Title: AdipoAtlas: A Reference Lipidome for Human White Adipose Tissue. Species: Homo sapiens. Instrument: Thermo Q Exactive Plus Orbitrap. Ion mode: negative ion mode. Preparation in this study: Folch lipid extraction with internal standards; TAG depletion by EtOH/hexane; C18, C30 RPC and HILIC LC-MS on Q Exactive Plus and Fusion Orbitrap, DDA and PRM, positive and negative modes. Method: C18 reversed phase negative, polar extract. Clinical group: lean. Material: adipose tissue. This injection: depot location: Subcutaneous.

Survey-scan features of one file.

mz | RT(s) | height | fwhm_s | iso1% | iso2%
132.868 | 30 | 3.0e6 | 2 | - | -
190.928 | 31 | 5.8e7 | 3 | 3 | 1
336.858 | 31 | 5.2e7 | 3 | 4 | 4
102.949 | 31 | 2.7e7 | 2 | 1 | -
308.863 | 31 | 1.6e7 | 2 | 2 | 3
482.788 | 31 | 7.1e6 | 3 | 11 | 12
334.863 | 31 | 6.6e6 | 3 | 4 | 3
144.943 | 31 | 4.2e6 | 3 | - | -
554.718 | 31 | 4.2e6 | 3 | 14 | 13
206.972 | 31 | 3.6e6 | 2 | 6 | -
408.788 | 31 | 3.6e6 | 2 | 6 | 11
188.933 | 31 | 3.5e6 | 3 | 5 | 9
262.858 | 31 | 3.3e6 | 3 | 5 | -
307.856 | 31 | 3.0e6 | 3 | - | -
335.861 | 31 | 2.9e6 | 3 | 7 | 78
306.868 | 31 | 1.9e6 | 2 | - | -
235.926 | 31 | 1.9e6 | 5 | 5 | -
231.931 | 31 | 1.6e6 | 3 | 3 | 6
396.788 | 31 | 1.6e6 | 3 | 5 | -
207.931 | 31 | 1.6e6 | 4 | 2 | -
147.939 | 31 | 1.6e6 | 3 | - | -
100.953 | 31 | 1.5e6 | 3 | - | -
147.942 | 31 | 1.5e6 | 3 | - | -
189.931 | 31 | 1.4e6 | 3 | 10 | 96
424.783 | 31 | 1.4e6 | 2 | - | -
292.868 | 31 | 1.3e6 | 3 | - | -
146.923 | 31 | 1.2e6 | 2 | - | -
187.928 | 31 | 1.2e6 | 4 | - | -
326.829 | 31 | 1.9e6 | 8 | 3 | 33
480.793 | 31 | 1.2e6 | 2 | - | -
178.977 | 33 | 6.3e6 | 10 | 3 | 1
206.972 | 33 | 4.1e6 | 9 | 5 | 2
184.007 | 34 | 1.9e6 | 12 | 7 | -
132.868 | 38 | 2.2e6 | 9 | - | -
132.868 | 49 | 1.8e6 | 2 | - | -
134.865 | 53 | 2.9e6 | 13 | - | -
112.985 | 54 | 1.2e7 | 2 | - | -
132.868 | 55 | 3.3e6 | 14 | - | -
112.985 | 56 | 3.9e7 | 2 | - | -
102.957 | 57 | 6.9e6 | 4 | 1 | 39
134.866 | 57 | 1.2e6 | 11 | - | -
112.985 | 58 | 5.9e7 | 3 | 0 | -
238.931 | 58 | 6.1e6 | 5 | 3 | 30
156.963 | 58 | 2.8e6 | 6 | 2 | 9
296.890 | 58 | 1.5e6 | 4 | 5 | 64
170.944 | 58 | 1.2e6 | 5 | - | -
306.919 | 59 | 6.4e6 | 5 | 5 | 32
374.906 | 59 | 3.8e6 | 4 | 6 | 30
442.893 | 59 | 3.6e6 | 4 | 7 | 29
510.881 | 59 | 2.7e6 | 4 | 9 | 32
578.868 | 59 | 2.0e6 | 4 | 12 | 29
129.975 | 59 | 1.5e6 | 5 | - | -
646.855 | 59 | 1.2e6 | 4 | 12 | 29
248.960 | 59 | 2.2e7 | 6 | 4 | 2
316.947 | 59 | 1.7e7 | 5 | 5 | 2
384.935 | 59 | 9.9e6 | 5 | 7 | 3
180.973 | 59 | 8.2e6 | 6 | 4 | 1
452.922 | 59 | 8.0e6 | 5 | 7 | 3
102.957 | 59 | 7.3e6 | 3 | 1 | 37
520.909 | 59 | 5.7e6 | 5 | 8 | 4
588.897 | 59 | 3.8e6 | 5 | 11 | 4
656.884 | 59 | 1.6e6 | 4 | 12 | 4
113.989 | 59 | 1.4e6 | 8 | - | -
112.985 | 60 | 6.1e7 | 5 | 0 | 1
112.985 | 64 | 2.6e7 | 4 | - | -
121.029 | 71 | 1.2e6 | 14 | - | -
145.087 | 77 | 1.5e6 | 9 | - | -
178.978 | 80 | 2.5e6 | 12 | - | -
242.176 | 80 | 1.4e6 | 10 | 14 | -
116.928 | 83 | 1.6e6 | 13 | - | -
203.065 | 84 | 3.9e6 | 8 | 12 | 5
116.928 | 86 | 1.6e6 | 2 | - | -
116.928 | 89 | 1.8e6 | 4 | - | -
116.928 | 93 | 1.9e6 | 11 | - | -
178.978 | 97 | 3.0e6 | 28 | 4 | -
206.972 | 97 | 1.6e6 | 217 | - | -
116.928 | 104 | 1.7e6 | 8 | - | -
116.928 | 109 | 1.6e6 | 3 | - | -
116.928 | 111 | 1.7e6 | 3 | - | -
178.978 | 120 | 2.4e6 | 15 | - | -
178.978 | 126 | 2.3e6 | 4 | - | -
293.176 | 132 | 1.6e7 | 13 | 18 | 1
239.129 | 139 | 1.3e6 | 13 | 14 | -
116.928 | 140 | 1.2e6 | 4 | - | -
132.868 | 144 | 1.2e6 | 3 | - | -
178.978 | 145 | 2.3e6 | 30 | - | -
132.868 | 166 | 1.2e6 | 5 | - | -
178.978 | 170 | 2.1e6 | 23 | - | -
132.868 | 170 | 1.2e6 | 9 | - | -
265.147 | 173 | 5.0e6 | 13 | 12 | 4
112.985 | 179 | 1.2e6 | 40 | - | -
132.868 | 182 | 1.2e6 | 3 | - | -
112.985 | 183 | 1.3e6 | 4 | - | -
178.978 | 188 | 1.8e6 | 3 | - | -
132.868 | 188 | 1.2e6 | 4 | - | -
112.985 | 190 | 1.3e6 | 4 | - | -
178.978 | 194 | 1.7e6 | 8 | - | -
178.978 | 198 | 1.7e6 | 3 | - | -
112.985 | 198 | 1.4e6 | 4 | - | -
178.978 | 201 | 1.7e6 | 7 | - | -
132.868 | 201 | 1.2e6 | 5 | - | -
132.868 | 205 | 1.2e6 | 3 | - | -
112.985 | 207 | 1.5e6 | 14 | - | -
132.868 | 209 | 1.3e6 | 8 | - | -
233.154 | 212 | 1.4e6 | 15 | 17 | -
112.985 | 213 | 1.5e6 | 3 | - | -
178.978 | 213 | 1.7e6 | 6 | - | -
132.868 | 216 | 1.2e6 | 5 | - | -
311.168 | 217 | 1.4e6 | 17 | 18 | -
178.978 | 220 | 1.7e6 | 4 | - | -
178.978 | 223 | 1.6e6 | 5 | - | -
132.868 | 229 | 1.3e6 | 4 | - | -
132.868 | 234 | 1.3e6 | 4 | - | -
178.978 | 236 | 1.7e6 | 8 | - | -
132.868 | 239 | 1.3e6 | 6 | - | -
178.978 | 243 | 1.6e6 | 3 | - | -
132.868 | 248 | 1.3e6 | 4 | - | -
277.180 | 253 | 1.9e6 | 11 | 18 | 2
112.985 | 256 | 1.7e6 | 2 | - | -
132.868 | 256 | 1.3e6 | 10 | - | -
178.978 | 260 | 1.4e6 | 11 | - | -
132.868 | 260 | 1.3e6 | 3 | - | -
132.868 | 266 | 1.2e6 | 4 | - | -
178.978 | 266 | 1.4e6 | 4 | - | -
112.985 | 267 | 1.8e6 | 9 | - | -
132.868 | 268 | 1.3e6 | 3 | - | -
325.184 | 269 | 1.6e6 | 18 | 20 | 5
250.145 | 269 | 1.7e6 | 10 | 16 | 1
178.978 | 269 | 1.4e6 | 3 | - | -
112.985 | 270 | 1.7e6 | 3 | - | -
178.977 | 272 | 1.3e6 | 2 | - | -
178.978 | 275 | 1.4e6 | 5 | - | -
132.868 | 275 | 1.3e6 | 4 | - | -
112.985 | 276 | 1.8e6 | 11 | - | -
132.868 | 282 | 1.4e6 | 11 | - | -
178.978 | 283 | 1.3e6 | 6 | - | -
178.978 | 289 | 1.2e6 | 10 | - | -
132.868 | 292 | 1.3e6 | 6 | - | -
158.975 | 297 | 1.1e6 | 30 | - | -
178.978 | 299 | 1.2e6 | 3 | - | -
132.868 | 301 | 1.4e6 | 7 | - | -
178.978 | 303 | 1.2e6 | 6 | - | -
132.868 | 307 | 1.3e6 | 5 | - | -
178.978 | 307 | 1.3e6 | 6 | - | -
132.868 | 310 | 1.3e6 | 3 | - | -
112.985 | 312 | 1.9e6 | 3 | - | -
339.200 | 320 | 1.2e6 | 16 | 20 | 2
112.985 | 321 | 1.9e6 | 4 | - | -
178.978 | 323 | 1.1e6 | 5 | - | -
132.868 | 330 | 1.5e6 | 6 | - | -
112.985 | 336 | 2.0e6 | 2 | - | -
132.868 | 340 | 1.5e6 | 9 | - | -
178.978 | 347 | 1.1e6 | 6 | - | -
174.956 | 349 | 3.1e6 | 296 | - | -
132.868 | 350 | 1.5e6 | 10 | - | -
178.978 | 356 | 1.1e6 | 9 | - | -
132.868 | 357 | 1.6e6 | 10 | - | -
112.985 | 358 | 2.2e6 | 13 | - | -
112.985 | 365 | 2.2e6 | 4 | - | -
132.868 | 365 | 1.4e6 | 3 | - | -
132.868 | 367 | 1.6e6 | 5 | - | -
132.868 | 371 | 1.4e6 | 3 | - | -
132.868 | 375 | 1.5e6 | 5 | - | -
174.956 | 377 | 2.8e6 | 5 | - | -
540.330 | 381 | 4.0e6 | 13 | 28 | 4
112.985 | 385 | 2.1e6 | 19 | - | -
212.075 | 391 | 1.4e6 | 9 | - | -
573.390 | 394 | 4.3e6 | 13 | 29 | 5
566.346 | 396 | 1.3e6 | 15 | 28 | 5
212.075 | 399 | 1.5e6 | 26 | - | -
132.868 | 401 | 1.6e6 | 2 | - | -
112.985 | 403 | 2.0e6 | 4 | - | -
132.868 | 404 | 1.7e6 | 8 | - | -
112.985 | 406 | 2.2e6 | 4 | - | -
112.985 | 408 | 2.2e6 | 2 | - | -
174.956 | 410 | 3.1e6 | 50 | - | -
112.985 | 421 | 2.4e6 | 7 | - | -
112.985 | 422 | 2.4e6 | 4 | - | -
112.985 | 425 | 2.3e6 | 2 | - | -
132.868 | 430 | 1.7e6 | 4 | - | -
174.956 | 434 | 3.2e6 | 8 | - | -
112.985 | 439 | 2.4e6 | 3 | - | -
112.985 | 440 | 2.5e6 | 7 | - | -
112.985 | 448 | 2.4e6 | 2 | - | -
132.868 | 451 | 1.8e6 | 9 | - | -
132.868 | 457 | 1.8e6 | 4 | - | -
112.985 | 462 | 2.5e6 | 4 | - | -
132.868 | 462 | 1.8e6 | 5 | - | -
112.985 | 464 | 2.6e6 | 3 | - | -
174.956 | 465 | 3.2e6 | 46 | - | -
112.985 | 466 | 2.6e6 | 4 | - | -
132.868 | 469 | 1.9e6 | 15 | - | -
112.985 | 475 | 2.6e6 | 7 | - | -
212.075 | 475 | 1.4e6 | 16 | - | -
112.985 | 479 | 2.5e6 | 5 | - | -
132.868 | 482 | 1.9e6 | 6 | - | -
112.985 | 483 | 2.6e6 | 6 | - | -
112.985 | 484 | 2.5e6 | 2 | - | -
112.985 | 485 | 2.6e6 | 3 | - | -
132.868 | 486 | 1.9e6 | 5 | - | -
